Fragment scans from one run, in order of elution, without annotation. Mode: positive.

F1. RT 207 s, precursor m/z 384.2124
371.678 = 43, 349.035 = 39, 335.166 = 43, 307.017 = 41, 299.976 = 40, 280.103 = 41, 267.134 = 164, 215.139 = 101, 212.950 = 48, 201.188 = 38, 194.151 = 41, 150.922 = 40, 106.132 = 40, 91.891 = 77, 91.888 = 78, 71.069 = 45, 70.065 = 999, 60.919 = 33

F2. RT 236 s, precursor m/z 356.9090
288.922 = 239, 221.937 = 86, 220.935 = 648, 212.222 = 80, 159.146 = 67, 143.055 = 63, 127.150 = 67, 90.977 = 999, 80.948 = 72, 62.040 = 58

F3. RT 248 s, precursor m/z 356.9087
313.336 = 79, 288.922 = 334, 220.934 = 776, 98.064 = 69, 90.977 = 999, 71.895 = 76, 60.894 = 62

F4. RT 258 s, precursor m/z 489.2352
267.700 = 72, 263.126 = 61, 226.952 = 97, 91.889 = 155, 90.977 = 164, 82.945 = 145, 80.948 = 999, 70.024 = 54, 65.997 = 58, 54.029 = 56, 51.901 = 51

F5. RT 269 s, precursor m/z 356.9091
328.084 = 55, 288.922 = 254, 279.710 = 56, 221.937 = 52, 220.935 = 463, 184.037 = 67, 148.084 = 56, 127.965 = 46, 120.075 = 56, 94.896 = 51, 90.977 = 999, 80.948 = 59, 73.059 = 47

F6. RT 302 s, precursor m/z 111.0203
105.003 = 44, 100.024 = 20, 98.007 = 117, 97.010 = 221, 96.009 = 96, 90.948 = 26, 89.002 = 170, 88.004 = 326, 87.004 = 999, 83.061 = 24, 82.065 = 20, 77.999 = 53, 72.937 = 76, 70.065 = 63, 55.055 = 23

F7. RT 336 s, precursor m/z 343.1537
221.914 = 25, 164.079 = 125, 163.075 = 999, 152.869 = 24, 120.130 = 25, 108.058 = 24, 106.037 = 58, 105.034 = 659, 91.889 = 36, 90.977 = 86, 82.945 = 24, 80.948 = 82, 64.919 = 26, 60.019 = 22

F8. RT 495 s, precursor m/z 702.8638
609.288 = 39, 417.860 = 35, 406.239 = 34, 369.034 = 39, 362.927 = 109, 360.005 = 35, 331.897 = 37, 294.939 = 50, 261.160 = 34, 226.952 = 999, 226.282 = 38, 182.022 = 35, 158.964 = 629, 126.143 = 34, 90.977 = 611

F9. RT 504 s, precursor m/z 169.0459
164.040 = 148, 148.028 = 91, 147.031 = 120, 147.025 = 61, 146.030 = 999, 136.046 = 215, 131.974 = 26, 129.020 = 30, 128.951 = 30, 128.019 = 325, 127.968 = 33, 126.972 = 26, 124.112 = 35, 120.981 = 26, 120.032 = 25, 119.036 = 51, 118.035 = 443, 113.964 = 48, 111.044 = 33, 109.065 = 38, 107.086 = 31, 106.963 = 33, 104.966 = 25, 104.952 = 29, 102.970 = 48, 100.112 = 35, 100.024 = 73, 89.071 = 35, 88.953 = 209, 87.956 = 27, 86.964 = 94, 86.956 = 122, 85.963 = 64, 84.960 = 293, 72.081 = 24, 70.065 = 35

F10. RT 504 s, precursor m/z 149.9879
146.030 = 87, 129.020 = 35, 128.019 = 999, 126.972 = 34, 123.014 = 22, 118.035 = 88, 115.964 = 37, 113.964 = 45, 110.009 = 171, 105.003 = 199, 100.024 = 508, 97.010 = 63, 88.004 = 96, 87.004 = 57, 86.993 = 107, 82.014 = 113, 68.982 = 46, 67.935 = 32

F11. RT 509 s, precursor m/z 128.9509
113.964 = 757, 112.967 = 21, 111.968 = 54, 96.009 = 94, 87.004 = 999, 86.006 = 73, 84.081 = 21, 84.044 = 48, 77.999 = 89

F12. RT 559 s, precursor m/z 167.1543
167.154 = 250, 143.997 = 48, 128.019 = 38, 125.986 = 36, 121.084 = 106, 120.981 = 54, 120.081 = 285, 102.970 = 166, 84.960 = 999, 70.065 = 24

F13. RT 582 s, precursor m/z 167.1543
167.154 = 223, 146.030 = 27, 143.997 = 47, 128.020 = 50, 125.986 = 32, 121.084 = 92, 120.981 = 77, 120.081 = 210, 102.970 = 184, 84.960 = 999, 70.065 = 26

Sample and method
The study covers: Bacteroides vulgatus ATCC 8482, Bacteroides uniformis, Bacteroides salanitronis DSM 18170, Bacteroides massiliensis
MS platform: Q Exactive
Preparation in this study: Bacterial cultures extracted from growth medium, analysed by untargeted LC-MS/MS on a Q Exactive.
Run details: treatment: bile acids added; time: 0 h; material: bacterial culture; strain: G010509575 | Faecalibacterium Prausnitzii ATCC 27768
Project: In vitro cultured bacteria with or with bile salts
